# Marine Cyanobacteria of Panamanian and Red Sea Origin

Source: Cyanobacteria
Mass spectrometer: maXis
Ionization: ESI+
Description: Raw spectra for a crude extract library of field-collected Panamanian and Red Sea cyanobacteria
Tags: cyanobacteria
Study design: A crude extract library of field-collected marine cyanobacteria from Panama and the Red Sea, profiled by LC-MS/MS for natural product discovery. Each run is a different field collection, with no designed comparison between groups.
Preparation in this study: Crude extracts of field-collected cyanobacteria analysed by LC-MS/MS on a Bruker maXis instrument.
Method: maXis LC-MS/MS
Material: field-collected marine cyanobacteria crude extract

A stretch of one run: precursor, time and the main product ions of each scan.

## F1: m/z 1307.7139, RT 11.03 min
637.3016 = 100 / 638.3085 = 42 / 619.2955 = 28 / 639.3141 = 18 / 620.2918 = 11 / 414.9021 = 6 / 659.2730 = 5 / 621.2924 = 5 / 691.4186 = 5 / 669.4664 = 4

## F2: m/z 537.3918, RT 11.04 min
537.3942 = 100 / 534.3975 = 11 / 475.3998 = 9 / 535.3900 = 7 / 360.1741 = 5

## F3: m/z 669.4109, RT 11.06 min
285.0397 = 100 / 341.1012 = 31 / 601.3517 = 29 / 669.4158 = 28 / 391.1535 = 27 / 286.0446 = 20 / 447.2157 = 18 / 465.2270 = 17 / 533.2897 = 16 / 651.4017 = 14 / 602.3540 = 11 / 342.1028 = 11 / 379.1545 = 8 / 287.0504 = 8 / 466.2251 = 8 / 652.4142 = 7 / 534.2958 = 7 / 409.1632 = 7 / 377.1382 = 7 / 273.0414 = 7 / 135.1143 = 7 / 448.2192 = 6 / 410.1729 = 6 / 389.1332 = 6 / 295.0555 = 6 / 395.1481 = 5 / 121.0992 = 5 / 349.1062 = 5 / 353.1046 = 5 / 583.3370 = 5 / 392.1581 = 5 / 393.1433 = 5 / 309.0765 = 5 / 323.0936 = 4 / 545.2723 = 4 / 584.3378 = 4

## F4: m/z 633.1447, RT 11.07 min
559.2701 = 100 / 633.1478 = 42 / 619.2953 = 39 / 587.2637 = 35 / 248.1310 = 30 / 503.2475 = 25 / 531.2335 = 18 / 588.2551 = 17 / 629.4053 = 17 / 631.4067 = 16 / 575.2670 = 15 / 249.1375 = 13 / 630.4118 = 12 / 133.0667 = 12 / 485.2310 = 12 / 578.2783 = 11 / 492.3516 = 11 / 220.1812 = 11 / 356.0769 = 11 / 537.3930 = 11 / 631.3434 = 10 / 486.2094 = 9 / 476.2096 = 9 / 560.2719 = 8 / 630.3721 = 8 / 459.2091 = 7 / 477.2125 = 7 / 587.4536 = 7 / 591.2935 = 7 / 293.1698 = 7 / 532.2500 = 7

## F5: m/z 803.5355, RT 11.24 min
413.2657 = 100 / 414.2724 = 29 / 184.0708 = 13 / 800.5046 = 11 / 477.3208 = 10 / 285.2515 = 10 / 396.2108 = 8 / 432.3015 = 8 / 104.1243 = 8 / 801.5508 = 8 / 168.1153 = 8 / 799.5420 = 6 / 605.5278 = 6 / 460.3982 = 6 / 415.2716 = 5

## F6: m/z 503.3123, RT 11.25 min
255.0657 = 100 / 177.0187 = 70 / 311.1270 = 37 / 379.1896 = 35 / 256.0681 = 18 / 195.0289 = 17 / 503.3165 = 15 / 435.2512 = 15 / 312.1313 = 11 / 380.1906 = 11 / 105.0330 = 10 / 219.1022 = 8 / 367.1915 = 6 / 485.3015 = 6 / 178.0201 = 5 / 447.2475 = 5 / 233.0813 = 5 / 436.2569 = 5 / 243.0642 = 4 / 343.2232 = 4 / 368.1957 = 3 / 163.0377 = 3 / 196.0322 = 3 / 323.1321 = 3 / 275.2400 = 2 / 381.1907 = 2 / 397.2694 = 2 / 233.1539 = 2 / 121.1008 = 2 / 135.1140 = 2 / 95.0865 = 2 / 257.0732 = 2 / 448.2566 = 2 / 107.0867 = 2 / 137.1325 = 1 / 417.2317 = 1

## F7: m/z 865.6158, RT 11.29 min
477.3178 = 100 / 865.6219 = 44 / 478.3211 = 29 / 592.2683 = 14 / 593.2747 = 14 / 533.2536 = 5 / 479.3404 = 5 / 863.5619 = 5 / 475.3615 = 5 / 365.1924 = 5 / 171.0645 = 5 / 474.3604 = 4 / 153.0520 = 4 / 413.2714 = 4 / 480.3451 = 4 / 417.2946 = 4 / 840.5923 = 4 / 635.5165 = 3 / 411.3177 = 3 / 570.7957 = 3 / 638.4062 = 3 / 125.0575 = 3 / 479.3952 = 3 / 154.0572 = 3 / 473.3353 = 3 / 472.3588 = 2 / 862.5878 = 2

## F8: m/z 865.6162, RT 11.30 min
477.3176 = 100 / 865.6253 = 59 / 593.2742 = 25 / 478.3220 = 21 / 533.2537 = 13 / 592.2722 = 11 / 474.3582 = 11 / 479.3217 = 8 / 365.1954 = 7 / 153.0529 = 6 / 475.3558 = 5 / 843.5421 = 5 / 411.3098 = 4 / 243.1128 = 4 / 863.5633 = 4 / 821.0702 = 4 / 477.2101 = 4 / 171.0673 = 4 / 862.4977 = 3 / 472.3566 = 3 / 413.2664 = 3 / 863.6681 = 3 / 323.0838 = 3 / 377.1058 = 3 / 575.2684 = 3 / 861.6722 = 3 / 847.4074 = 3 / 863.4637 = 3

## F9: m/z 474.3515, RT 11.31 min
474.3557 = 100 / 153.0554 = 90 / 171.0681 = 41 / 135.0488 = 19 / 125.0590 = 18 / 363.2377 = 15 / 472.3468 = 14 / 413.2565 = 14 / 471.3504 = 12 / 153.1614 = 12 / 163.1092 = 12 / 305.1791 = 10 / 455.3726 = 9 / 283.1883 = 9 / 193.0461 = 8

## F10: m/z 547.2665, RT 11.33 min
547.2714 = 100 / 473.1940 = 15 / 476.2162 = 13 / 504.2543 = 10 / 474.1933 = 8 / 475.2123 = 8 / 487.2392 = 8 / 519.2604 = 7 / 461.1985 = 7 / 516.2499 = 7 / 477.2300 = 6 / 489.2281 = 6 / 545.3681 = 4 / 545.2555 = 4 / 532.2453 = 4 / 447.1841 = 4 / 505.2586 = 4 / 545.4101 = 4 / 517.2418 = 4 / 488.2550 = 3 / 462.2197 = 3 / 478.2404 = 3 / 279.7257 = 3 / 420.2197 = 3 / 266.2184 = 3 / 503.2382 = 2 / 460.2233 = 2 / 490.2495 = 2 / 491.2422 = 2 / 520.2742 = 2 / 527.3966 = 2 / 532.4994 = 2 / 514.2302 = 2 / 543.3226 = 2 / 458.2484 = 2 / 518.2610 = 2

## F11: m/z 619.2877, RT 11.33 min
561.2851 = 100 / 619.2859 = 39 / 461.2329 = 32 / 562.2893 = 31 / 460.2285 = 14 / 459.2243 = 9 / 593.2733 = 9 / 505.2166 = 9 / 533.2543 = 8 / 473.2357 = 8 / 575.2604 = 8 / 594.2783 = 8 / 617.4451 = 7 / 591.2629 = 7 / 446.2153 = 7 / 488.2540 = 7 / 563.2886 = 6 / 474.2474 = 6 / 547.2781 = 6 / 534.2573 = 6 / 559.2716 = 6 / 492.2499 = 6 / 503.2411 = 6 / 491.2471 = 5 / 520.2552 = 5 / 617.4154 = 5 / 487.2470 = 5 / 589.2801 = 5 / 335.2018 = 5 / 519.2742 = 5 / 491.2068 = 4 / 506.2312 = 4 / 447.2126 = 4 / 205.1626 = 4 / 317.1822 = 4 / 472.2221 = 4

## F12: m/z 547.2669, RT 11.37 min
547.2697 = 100 / 476.2198 = 10 / 473.1973 = 10 / 516.2487 = 9 / 487.2462 = 6 / 504.2508 = 6 / 475.2116 = 5 / 519.2722 = 5 / 517.2517 = 5 / 488.2505 = 5 / 488.2196 = 4 / 461.1973 = 4 / 532.2475 = 4 / 477.2264 = 4 / 515.2445 = 3 / 474.2058 = 3 / 489.2255 = 3 / 460.2586 = 3 / 462.2060 = 3 / 459.2107 = 3 / 490.2290 = 3 / 505.2536 = 3 / 460.2154 = 2 / 518.2571 = 2 / 491.2413 = 2 / 420.2359 = 2 / 447.1785 = 2 / 520.2729 = 2 / 461.2592 = 2 / 459.2520 = 2 / 533.2462 = 2 / 521.2768 = 1 / 472.2548 = 1 / 462.2531 = 1 / 545.3577 = 1 / 413.2613 = 1

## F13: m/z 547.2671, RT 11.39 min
547.2699 = 100 / 473.1932 = 10 / 476.2195 = 9 / 504.2490 = 9 / 487.2450 = 8 / 476.2559 = 8 / 516.2518 = 7 / 519.2764 = 6 / 475.2126 = 6 / 491.2478 = 6 / 517.2543 = 5 / 489.2277 = 5 / 461.1951 = 5 / 515.2407 = 4 / 505.2520 = 4 / 474.1998 = 4 / 532.2481 = 4 / 477.2202 = 4 / 488.2505 = 4 / 460.2668 = 3 / 520.2808 = 3 / 462.1983 = 3 / 490.2449 = 3 / 447.1765 = 3 / 533.2484 = 3 / 492.2441 = 3 / 461.2582 = 2 / 477.2534 = 2 / 445.2375 = 2 / 534.2503 = 2 / 459.2536 = 2 / 420.2292 = 2 / 463.2425 = 2 / 502.2365 = 1 / 459.2123 = 1 / 518.2627 = 1

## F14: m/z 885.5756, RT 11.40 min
495.3004 = 100 / 496.3033 = 38 / 413.2629 = 35 / 607.2868 = 29 / 533.2496 = 17 / 606.2825 = 13 / 608.2964 = 11 / 146.1138 = 10 / 534.2509 = 9 / 497.3028 = 8 / 515.2439 = 8 / 467.3725 = 7 / 399.9641 = 7 / 535.2714 = 7 / 414.2687 = 7 / 605.6664 = 7 / 579.3040 = 6 / 365.2453 = 6 / 479.3191 = 6 / 609.2856 = 6 / 610.2727 = 6 / 147.1132 = 5 / 323.0964 = 5 / 415.2724 = 5 / 498.2382 = 4 / 869.5739 = 4 / 882.6633 = 4 / 423.3593 = 4 / 516.2406 = 4 / 427.1257 = 4 / 593.2867 = 4 / 492.3411 = 4

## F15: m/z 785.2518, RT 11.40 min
393.1331 = 100 / 393.2964 = 37 / 413.2646 = 36 / 394.1368 = 33 / 391.2794 = 23 / 414.2712 = 15 / 785.2574 = 15 / 184.0739 = 11 / 392.2863 = 11 / 395.1425 = 10 / 397.2944 = 9 / 301.1407 = 9 / 415.2898 = 7 / 185.0779 = 6 / 394.2975 = 6 / 395.3001 = 5 / 279.1505 = 4 / 173.0407 = 4 / 271.9700 = 4 / 781.6440 = 4 / 783.4153 = 4 / 605.4755 = 4 / 729.2075 = 4 / 782.5628 = 4 / 783.5825 = 4 / 498.3893 = 3 / 551.8869 = 3 / 171.0065 = 3 / 285.1745 = 3 / 313.2689 = 3 / 460.3848 = 3 / 782.7697 = 2 / 280.1634 = 2 / 189.0103 = 2 / 189.1225 = 2 / 783.5051 = 2

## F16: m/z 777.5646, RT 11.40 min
413.2655 = 100 / 777.5711 = 74 / 391.2802 = 67 / 414.2669 = 18 / 392.2847 = 13 / 301.1397 = 9 / 775.5092 = 8 / 482.3937 = 8 / 184.0701 = 6 / 774.5994 = 6 / 383.1801 = 6 / 759.5601 = 6 / 173.1550 = 6 / 279.1608 = 5 / 236.1530 = 4 / 409.2871 = 4 / 759.6031 = 4 / 775.4097 = 4 / 774.2953 = 4

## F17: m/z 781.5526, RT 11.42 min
413.2662 = 100 / 391.2814 = 84 / 414.2694 = 29 / 392.2845 = 27 / 393.1341 = 22 / 301.1388 = 12 / 778.5682 = 11 / 779.5770 = 8 / 393.2949 = 7 / 279.1592 = 7 / 415.2718 = 6 / 777.5681 = 6 / 394.2990 = 4 / 394.1334 = 4 / 431.2707 = 3 / 302.1451 = 3 / 172.0080 = 3 / 184.0734 = 3 / 236.1487 = 2 / 153.0530 = 2 / 389.2634 = 2 / 412.2641 = 2 / 592.7750 = 2 / 257.1365 = 2 / 303.2000 = 2 / 407.0553 = 2 / 260.1639 = 2 / 393.2310 = 2 / 420.7675 = 2 / 523.2948 = 2 / 586.4920 = 2 / 171.0086 = 2 / 173.0387 = 2 / 377.1025 = 2 / 779.3883 = 2 / 236.1778 = 2

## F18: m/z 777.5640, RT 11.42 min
413.2661 = 100 / 391.2820 = 72 / 777.5699 = 35 / 414.2661 = 31 / 301.1385 = 16 / 392.2857 = 11 / 279.1525 = 8 / 189.0162 = 7 / 149.0188 = 6 / 104.1080 = 5 / 545.2630 = 4 / 775.5128 = 4 / 567.4413 = 4 / 773.4995 = 4 / 248.2248 = 4 / 582.0165 = 4 / 182.0627 = 4 / 389.2692 = 4 / 168.0326 = 4 / 184.0724 = 3 / 393.2888 = 3 / 390.2772 = 3 / 409.3148 = 3 / 431.2742 = 3 / 734.5886 = 3 / 280.1558 = 3 / 603.5654 = 3

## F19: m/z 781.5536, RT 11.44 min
413.2661 = 100 / 391.2821 = 85 / 414.2697 = 33 / 392.2846 = 21 / 301.1404 = 15 / 393.2922 = 6 / 302.1471 = 4 / 415.2710 = 3 / 279.1568 = 3 / 778.5693 = 3 / 171.0028 = 2 / 393.1368 = 2 / 777.5742 = 2 / 431.2753 = 2 / 189.0192 = 2 / 394.3003 = 2 / 280.1657 = 1 / 395.1419 = 1 / 712.5843 = 1 / 781.5527 = 1 / 377.1036 = 1 / 586.4965 = 1 / 779.4854 = 1 / 432.2958 = 1 / 516.4017 = 1 / 413.7528 = 1 / 105.0345 = 1 / 184.0760 = 1 / 203.1448 = 1

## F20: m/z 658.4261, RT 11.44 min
658.4263 = 100 / 292.1525 = 19 / 246.1473 = 16 / 599.4143 = 15 / 546.3008 = 14 / 274.1451 = 14 / 426.2614 = 13 / 656.6260 = 12 / 269.1470 = 11 / 228.1354 = 11 / 219.1326 = 10 / 374.1542 = 10 / 655.4467 = 10 / 598.4062 = 9 / 656.5812 = 9 / 238.0687 = 9 / 256.1286 = 8 / 547.3240 = 8 / 201.1331 = 8 / 656.4583 = 7 / 246.1859 = 7 / 314.1325 = 7 / 486.2825 = 7 / 538.3896 = 7 / 314.2982 = 7 / 566.0442 = 7 / 649.5191 = 6 / 614.3259 = 6 / 247.1523 = 6 / 655.6028 = 5 / 465.3712 = 5 / 230.1535 = 5 / 351.2182 = 5 / 539.3878 = 4 / 200.1457 = 4 / 403.2045 = 4

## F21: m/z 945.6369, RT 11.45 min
555.3653 = 100 / 413.2663 = 45 / 556.3656 = 26 / 414.2676 = 17 / 557.3770 = 8 / 301.1387 = 5 / 415.2771 = 5 / 477.5135 = 3 / 469.4814 = 3 / 392.2887 = 3 / 414.3461 = 3 / 751.3600 = 3 / 550.3831 = 3 / 558.3781 = 3 / 943.7141 = 2 / 302.1452 = 2 / 942.5353 = 2 / 945.6461 = 2 / 326.3003 = 2 / 471.3609 = 2 / 572.3840 = 2 / 416.2852 = 2

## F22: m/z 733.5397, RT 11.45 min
733.5441 = 100 / 474.3755 = 47 / 236.1497 = 42 / 500.3929 = 24 / 498.3818 = 13 / 731.4877 = 12 / 472.3604 = 10 / 482.3839 = 10 / 380.3161 = 8 / 456.3708 = 8 / 253.0667 = 8 / 144.0978 = 7 / 475.3813 = 7 / 496.3551 = 7 / 271.0796 = 7 / 413.2700 = 6 / 501.3994 = 6 / 454.3481 = 5 / 730.5419 = 5 / 480.3657 = 5 / 138.0939 = 5 / 202.1341 = 5 / 473.3639 = 5 / 502.4044 = 5 / 116.0753 = 4 / 239.1717 = 4 / 729.5956 = 4 / 710.4517 = 4 / 259.1417 = 4 / 476.3946 = 4 / 162.1140 = 4 / 342.1345 = 4 / 731.4266 = 4 / 731.3486 = 4 / 279.2478 = 4 / 313.2751 = 4

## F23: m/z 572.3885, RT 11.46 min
572.3922 = 100 / 400.2447 = 14 / 460.2662 = 13 / 248.1307 = 12 / 202.1214 = 10 / 266.1368 = 10 / 512.3710 = 6 / 288.1191 = 6 / 203.1269 = 6 / 315.2050 = 4 / 513.3765 = 4 / 267.1388 = 4 / 461.2715 = 4 / 348.1369 = 4 / 220.1331 = 4 / 349.1358 = 3 / 175.1154 = 3 / 174.1239 = 3 / 569.4221 = 3 / 147.1235 = 3 / 119.0924 = 3 / 317.1699 = 3 / 445.3111 = 3 / 292.1498 = 2 / 462.2675 = 2 / 570.3464 = 2 / 227.2000 = 2 / 402.2541 = 2 / 177.0863 = 2 / 249.1307 = 2

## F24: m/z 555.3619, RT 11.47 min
555.3649 = 100 / 553.2988 = 9 / 473.4111 = 7 / 352.7126 = 6 / 391.2770 = 6 / 552.6578 = 6 / 553.5545 = 5 / 553.3807 = 4 / 552.5229 = 4

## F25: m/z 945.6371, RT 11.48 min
555.3627 = 100 / 413.2646 = 36 / 556.3665 = 33 / 943.7139 = 15 / 414.2719 = 11 / 301.1352 = 9 / 858.6028 = 8 / 557.3628 = 7 / 205.1111 = 6 / 942.6635 = 6 / 608.2377 = 5 / 859.5272 = 4 / 941.6559 = 4

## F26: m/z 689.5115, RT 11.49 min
689.5172 = 100 / 687.4616 = 12 / 273.1838 = 7 / 151.0621 = 6 / 318.2244 = 5 / 687.6227 = 5 / 543.8848 = 5 / 233.1768 = 5 / 135.1141 = 5 / 685.5005 = 4 / 145.0987 = 4 / 175.1355 = 4 / 86.0596 = 4 / 349.7312 = 4 / 418.1282 = 4 / 686.4338 = 4 / 215.1460 = 4 / 253.1375 = 3 / 685.4263 = 3 / 146.1127 = 3 / 669.5182 = 3 / 685.5566 = 3 / 389.2756 = 3 / 487.3630 = 3 / 413.2643 = 3

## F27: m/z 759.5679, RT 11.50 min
759.5708 = 100 / 236.1480 = 20 / 184.0732 = 20 / 647.4375 = 19 / 500.3917 = 18 / 535.3262 = 16 / 427.3535 = 14 / 757.4982 = 13 / 671.5322 = 11 / 487.3516 = 11 / 433.2486 = 10 / 498.3723 = 9 / 569.7178 = 9 / 649.4590 = 9 / 420.3595 = 7 / 496.3593 = 7 / 598.4813 = 7 / 474.3821 = 6 / 744.4575 = 6 / 480.3578 = 6 / 323.1806 = 6 / 515.3973 = 6 / 475.3773 = 6 / 482.3769 = 6 / 502.4094 = 6 / 755.6185 = 6

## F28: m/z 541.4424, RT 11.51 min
287.2226 = 100 / 269.2105 = 47 / 523.4391 = 33 / 255.2325 = 19 / 288.2219 = 15 / 524.4395 = 15 / 270.2119 = 14 / 121.0991 = 13 / 256.2337 = 9 / 289.2358 = 9 / 129.0913 = 9 / 177.0634 = 8 / 251.2007 = 8 / 237.2204 = 8 / 95.0854 = 8 / 135.1183 = 7 / 538.6060 = 7 / 150.1441 = 7 / 87.0069 = 6 / 167.1422 = 6 / 505.4133 = 6 / 539.2701 = 6 / 253.2084 = 5 / 205.1969 = 5 / 525.4402 = 5 / 539.3201 = 5 / 125.0925 = 4

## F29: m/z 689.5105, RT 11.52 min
689.5195 = 100 / 687.4738 = 15 / 687.4341 = 12 / 108.0863 = 11 / 151.0636 = 10 / 687.5725 = 10 / 686.3426 = 9 / 686.4830 = 9 / 687.3301 = 7 / 687.6847 = 7 / 157.1075 = 7 / 563.3743 = 7 / 215.1598 = 7 / 175.1262 = 7 / 413.2667 = 7 / 273.1870 = 7 / 571.3572 = 7 / 195.8057 = 6 / 244.1684 = 6 / 510.8634 = 6 / 147.0787 = 6 / 525.2855 = 6 / 672.4728 = 6 / 686.5295 = 6 / 551.5162 = 5 / 670.5220 = 5 / 685.5697 = 4 / 233.1740 = 4

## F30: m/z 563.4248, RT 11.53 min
563.4283 = 100 / 266.1411 = 11 / 561.4254 = 8 / 202.1231 = 7 / 248.1268 = 7 / 430.2073 = 5 / 259.1690 = 5 / 230.1165 = 5 / 527.1937 = 5 / 174.1323 = 4 / 554.9534 = 4 / 147.0454 = 4 / 331.0910 = 4 / 378.2619 = 3

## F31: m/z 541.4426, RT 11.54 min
287.2222 = 100 / 269.2119 = 48 / 523.4386 = 24 / 288.2241 = 18 / 524.4385 = 9 / 135.1174 = 9 / 163.1117 = 7 / 251.2008 = 7 / 255.2295 = 7 / 149.1316 = 6 / 150.1341 = 6 / 205.1950 = 6 / 206.1969 = 6 / 505.4162 = 5 / 109.0990 = 5 / 219.2003 = 5 / 223.2022 = 5 / 270.2150 = 5 / 238.2249 = 5 / 139.1110 = 5 / 224.2106 = 5 / 233.1864 = 5 / 523.5194 = 4 / 538.7996 = 4 / 271.2178 = 4 / 121.0953 = 4 / 167.1448 = 4 / 97.0654 = 4 / 237.2230 = 4 / 241.2246 = 4 / 506.4143 = 3 / 181.1553 = 3 / 140.1137 = 3 / 163.1454 = 3 / 215.1760 = 3 / 525.4378 = 3

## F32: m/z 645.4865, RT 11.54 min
645.4905 = 100 / 643.4361 = 19 / 643.2875 = 6 / 312.3319 = 5 / 642.4556 = 4 / 339.3361 = 4 / 225.1183 = 4 / 235.1306 = 4 / 642.6222 = 3 / 519.3375 = 3

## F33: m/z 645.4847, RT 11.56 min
645.4899 = 100 / 312.3256 = 9 / 643.2889 = 8 / 642.5125 = 8 / 643.4402 = 7 / 94.0660 = 6 / 109.1038 = 6 / 95.0931 = 6 / 77.0049 = 6 / 177.0540 = 6 / 289.1759 = 4

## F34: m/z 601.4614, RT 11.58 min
601.4635 = 100 / 599.4145 = 22 / 584.5063 = 6 / 557.3199 = 6 / 214.1612 = 6 / 97.1050 = 5 / 177.0580 = 5 / 509.4612 = 5 / 146.1196 = 4 / 598.3185 = 4 / 237.2194 = 4 / 219.2106 = 3 / 345.2437 = 3

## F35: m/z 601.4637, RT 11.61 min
601.4631 = 100 / 599.4227 = 26 / 583.4847 = 14 / 327.1950 = 10 / 204.1551 = 8 / 157.0623 = 8 / 181.1245 = 7 / 325.2099 = 7 / 567.3318 = 7 / 598.5421 = 7 / 111.0810 = 6 / 584.5193 = 5 / 599.5740 = 5 / 345.2423 = 5 / 586.5189 = 5 / 599.3619 = 5

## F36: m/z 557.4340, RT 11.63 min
557.4366 = 100 / 555.3859 = 30 / 555.5267 = 7 / 554.7739 = 6 / 205.0527 = 6 / 520.4783 = 6 / 502.2400 = 5 / 272.2754 = 5 / 146.1115 = 4 / 541.4759 = 4 / 237.1162 = 4 / 357.1062 = 4 / 479.2503 = 3 / 182.0817 = 3 / 530.2184 = 3

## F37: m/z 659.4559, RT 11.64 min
659.4630 = 100 / 657.4659 = 26 / 657.6167 = 17 / 657.3024 = 16 / 656.6221 = 16 / 657.4202 = 15 / 333.1479 = 15 / 353.2040 = 13 / 599.4437 = 10 / 263.1706 = 10 / 223.1427 = 10 / 456.3883 = 10 / 381.2718 = 9 / 323.1502 = 8 / 417.2687 = 8 / 443.3318 = 8 / 132.0661 = 8 / 578.4551 = 7 / 577.4647 = 6 / 657.3406 = 6 / 274.1374 = 6 / 487.3285 = 6 / 358.2475 = 6 / 335.2032 = 6 / 547.3328 = 6 / 379.2020 = 5 / 306.2017 = 5 / 600.4282 = 5 / 269.1573 = 5 / 641.4788 = 5 / 251.1467 = 5 / 656.3593 = 5

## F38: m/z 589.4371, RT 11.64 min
589.4424 = 100 / 587.4183 = 22 / 399.9843 = 8 / 586.5234 = 7 / 378.2057 = 7 / 221.0370 = 5 / 282.2858 = 5

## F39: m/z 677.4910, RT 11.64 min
677.4972 = 100 / 323.0901 = 20 / 512.5001 = 16 / 279.0819 = 16 / 675.4841 = 16 / 270.2803 = 14 / 495.4948 = 10 / 617.4087 = 10 / 282.2831 = 9 / 494.4908 = 8 / 251.1571 = 8 / 150.0831 = 7 / 156.0647 = 7 / 252.2720 = 7 / 207.1028 = 7 / 513.5060 = 7 / 660.5153 = 7 / 675.5721 = 6 / 264.2724 = 6 / 566.3141 = 6 / 618.3804 = 6 / 619.4180 = 6 / 242.2446 = 6 / 251.0899 = 6 / 235.1021 = 6 / 505.2736 = 5 / 663.4940 = 5 / 673.5489 = 5 / 353.2118 = 5 / 674.6332 = 5

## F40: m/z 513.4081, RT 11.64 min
513.4105 = 100 / 511.3585 = 38 / 495.4175 = 6 / 510.2678 = 6 / 413.2673 = 5 / 270.2020 = 5 / 471.8072 = 4 / 253.2183 = 4 / 414.2529 = 3 / 122.0961 = 3 / 495.3772 = 3
